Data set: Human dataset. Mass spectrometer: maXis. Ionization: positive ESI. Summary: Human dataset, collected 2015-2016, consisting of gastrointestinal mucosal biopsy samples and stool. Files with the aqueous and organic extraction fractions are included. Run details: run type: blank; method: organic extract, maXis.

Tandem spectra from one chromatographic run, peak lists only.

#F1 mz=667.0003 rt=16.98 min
m_z: 353.9501 | height: 76
m_z: 471.6790 | height: 76
m_z: 512.2094 | height: 72
m_z: 537.9608 | height: 64
m_z: 540.0022 | height: 281
m_z: 558.0093 | height: 114
m_z: 570.6891 | height: 62
m_z: 596.7117 | height: 62
m_z: 622.0270 | height: 999
m_z: 623.0323 | height: 228

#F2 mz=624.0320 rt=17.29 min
m_z: 393.9700 | height: 32
m_z: 455.9854 | height: 31
m_z: 475.9915 | height: 31
m_z: 477.9885 | height: 50
m_z: 540.0048 | height: 123
m_z: 558.0144 | height: 41
m_z: 622.0287 | height: 999

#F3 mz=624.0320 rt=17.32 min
m_z: 393.9693 | height: 31
m_z: 477.9879 | height: 59
m_z: 540.0045 | height: 114
m_z: 558.0143 | height: 45
m_z: 622.0286 | height: 999
m_z: 624.0327 | height: 31

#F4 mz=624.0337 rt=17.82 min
m_z: 393.9702 | height: 33
m_z: 455.9866 | height: 38
m_z: 475.9949 | height: 32
m_z: 477.9878 | height: 61
m_z: 540.0048 | height: 136
m_z: 558.0153 | height: 54
m_z: 622.0287 | height: 999
m_z: 624.0327 | height: 31

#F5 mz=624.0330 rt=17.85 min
m_z: 393.9696 | height: 31
m_z: 455.9869 | height: 37
m_z: 475.9924 | height: 32
m_z: 477.9880 | height: 55
m_z: 540.0049 | height: 134
m_z: 558.0167 | height: 47
m_z: 622.0288 | height: 999

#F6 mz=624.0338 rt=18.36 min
m_z: 393.9696 | height: 36
m_z: 477.9881 | height: 62
m_z: 540.0050 | height: 117
m_z: 558.0153 | height: 42
m_z: 622.0287 | height: 999

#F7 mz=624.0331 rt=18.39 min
m_z: 393.9694 | height: 38
m_z: 455.9852 | height: 31
m_z: 475.9920 | height: 40
m_z: 477.9884 | height: 51
m_z: 540.0052 | height: 143
m_z: 558.0134 | height: 56
m_z: 622.0281 | height: 999

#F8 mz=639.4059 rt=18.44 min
m_z: 220.9593 | height: 59
m_z: 251.1541 | height: 56
m_z: 292.2411 | height: 66
m_z: 376.9141 | height: 57
m_z: 453.4005 | height: 57
m_z: 466.9041 | height: 55
m_z: 522.8411 | height: 52
m_z: 556.0876 | height: 53
m_z: 597.6889 | height: 65
m_z: 639.4072 | height: 999

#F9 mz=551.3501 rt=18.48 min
m_z: 123.0811 | height: 103
m_z: 186.0847 | height: 73
m_z: 228.9744 | height: 110
m_z: 260.9292 | height: 73
m_z: 306.0588 | height: 94
m_z: 329.1410 | height: 72
m_z: 354.2098 | height: 99
m_z: 465.2464 | height: 72
m_z: 516.8821 | height: 94
m_z: 551.3497 | height: 999

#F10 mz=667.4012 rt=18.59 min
m_z: 188.9988 | height: 119
m_z: 207.0699 | height: 132
m_z: 288.2012 | height: 126
m_z: 323.1914 | height: 124
m_z: 400.7743 | height: 132
m_z: 409.0780 | height: 115
m_z: 445.9608 | height: 117
m_z: 495.2576 | height: 128
m_z: 622.0263 | height: 999
m_z: 667.3970 | height: 783

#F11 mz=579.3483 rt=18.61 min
m_z: 116.9760 | height: 81
m_z: 174.0053 | height: 81
m_z: 262.2459 | height: 81
m_z: 301.1378 | height: 113
m_z: 301.1738 | height: 122
m_z: 320.1502 | height: 80
m_z: 379.0587 | height: 89
m_z: 457.0858 | height: 94
m_z: 568.3747 | height: 87
m_z: 579.3472 | height: 999

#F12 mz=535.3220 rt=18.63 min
m_z: 210.9985 | height: 113
m_z: 236.8969 | height: 108
m_z: 294.9513 | height: 134
m_z: 298.9599 | height: 209
m_z: 314.1573 | height: 109
m_z: 332.0456 | height: 120
m_z: 414.0906 | height: 111
m_z: 457.0563 | height: 109
m_z: 463.0935 | height: 125
m_z: 535.3236 | height: 999

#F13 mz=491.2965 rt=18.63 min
m_z: 149.1340 | height: 120
m_z: 157.0204 | height: 117
m_z: 166.8335 | height: 132
m_z: 343.0081 | height: 132
m_z: 351.2508 | height: 189
m_z: 367.7206 | height: 117
m_z: 420.7116 | height: 155
m_z: 475.4212 | height: 119
m_z: 489.2553 | height: 117
m_z: 491.2938 | height: 999

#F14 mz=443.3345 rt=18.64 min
m_z: 147.0754 | height: 124
m_z: 148.9981 | height: 181
m_z: 168.0424 | height: 150
m_z: 209.0770 | height: 122
m_z: 305.1749 | height: 154
m_z: 312.1628 | height: 122
m_z: 327.1557 | height: 130
m_z: 360.1479 | height: 132
m_z: 441.2987 | height: 177
m_z: 443.3333 | height: 999

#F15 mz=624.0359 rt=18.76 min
m_z: 393.9706 | height: 41
m_z: 475.9946 | height: 36
m_z: 477.9909 | height: 70
m_z: 540.0067 | height: 142
m_z: 558.0179 | height: 42
m_z: 622.0313 | height: 999
m_z: 624.0352 | height: 32

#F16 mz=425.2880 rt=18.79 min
m_z: 116.0540 | height: 83
m_z: 173.0086 | height: 112
m_z: 174.9947 | height: 108
m_z: 185.0136 | height: 83
m_z: 263.1073 | height: 83
m_z: 277.7933 | height: 82
m_z: 278.1115 | height: 81
m_z: 320.8030 | height: 94
m_z: 419.9458 | height: 87
m_z: 425.2870 | height: 999

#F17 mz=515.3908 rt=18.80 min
m_z: 101.0802 | height: 104
m_z: 163.1042 | height: 99
m_z: 209.0694 | height: 117
m_z: 268.9886 | height: 104
m_z: 285.0761 | height: 104
m_z: 379.8776 | height: 110
m_z: 471.3838 | height: 112
m_z: 513.2610 | height: 125
m_z: 513.3806 | height: 126
m_z: 515.3915 | height: 999

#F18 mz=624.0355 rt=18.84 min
m_z: 475.9964 | height: 34
m_z: 477.9920 | height: 52
m_z: 540.0077 | height: 122
m_z: 558.0193 | height: 46
m_z: 622.0325 | height: 999
m_z: 624.0355 | height: 31

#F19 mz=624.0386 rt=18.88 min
m_z: 393.9719 | height: 45
m_z: 455.9920 | height: 37
m_z: 475.9951 | height: 34
m_z: 477.9930 | height: 60
m_z: 540.0090 | height: 170
m_z: 558.0187 | height: 57
m_z: 622.0337 | height: 999

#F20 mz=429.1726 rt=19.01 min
m_z: 113.9682 | height: 536
m_z: 161.9705 | height: 559
m_z: 162.9938 | height: 543
m_z: 171.0315 | height: 567
m_z: 201.0053 | height: 655
m_z: 208.1441 | height: 512
m_z: 216.9037 | height: 743
m_z: 255.0625 | height: 783
m_z: 416.1649 | height: 831
m_z: 427.2992 | height: 999

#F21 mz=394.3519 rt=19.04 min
m_z: 134.0989 | height: 169
m_z: 156.9865 | height: 50
m_z: 164.9992 | height: 54
m_z: 173.0134 | height: 66
m_z: 184.9799 | height: 70
m_z: 251.1459 | height: 54
m_z: 313.1647 | height: 50
m_z: 322.2584 | height: 79
m_z: 323.2688 | height: 70
m_z: 394.3513 | height: 999

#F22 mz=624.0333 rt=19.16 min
m_z: 351.9572 | height: 33
m_z: 393.9690 | height: 49
m_z: 415.9734 | height: 43
m_z: 475.9917 | height: 43
m_z: 477.9898 | height: 51
m_z: 540.0053 | height: 176
m_z: 558.0183 | height: 65
m_z: 622.0290 | height: 999
m_z: 624.0302 | height: 32

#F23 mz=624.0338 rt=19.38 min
m_z: 393.9683 | height: 51
m_z: 455.9861 | height: 37
m_z: 475.9930 | height: 34
m_z: 477.9893 | height: 59
m_z: 540.0061 | height: 144
m_z: 558.0161 | height: 55
m_z: 622.0291 | height: 999
m_z: 624.0291 | height: 31

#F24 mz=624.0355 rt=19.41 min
m_z: 393.9702 | height: 56
m_z: 455.9875 | height: 37
m_z: 475.9934 | height: 34
m_z: 477.9879 | height: 59
m_z: 540.0045 | height: 134
m_z: 558.0152 | height: 44
m_z: 622.0297 | height: 999

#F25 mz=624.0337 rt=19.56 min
m_z: 393.9699 | height: 41
m_z: 455.9880 | height: 39
m_z: 475.9913 | height: 35
m_z: 477.9905 | height: 57
m_z: 540.0052 | height: 134
m_z: 558.0128 | height: 41
m_z: 622.0286 | height: 999
m_z: 624.0318 | height: 32

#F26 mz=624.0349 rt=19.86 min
m_z: 393.9697 | height: 44
m_z: 413.9765 | height: 36
m_z: 455.9855 | height: 38
m_z: 475.9916 | height: 41
m_z: 477.9892 | height: 63
m_z: 540.0048 | height: 145
m_z: 558.0170 | height: 61
m_z: 622.0290 | height: 999

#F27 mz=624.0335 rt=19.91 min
m_z: 393.9704 | height: 37
m_z: 455.9863 | height: 33
m_z: 475.9922 | height: 32
m_z: 477.9895 | height: 70
m_z: 540.0048 | height: 149
m_z: 558.0159 | height: 54
m_z: 622.0289 | height: 999

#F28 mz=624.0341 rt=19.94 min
m_z: 393.9693 | height: 37
m_z: 475.9920 | height: 34
m_z: 477.9889 | height: 61
m_z: 540.0057 | height: 126
m_z: 558.0159 | height: 44
m_z: 622.0287 | height: 999
m_z: 624.0314 | height: 32
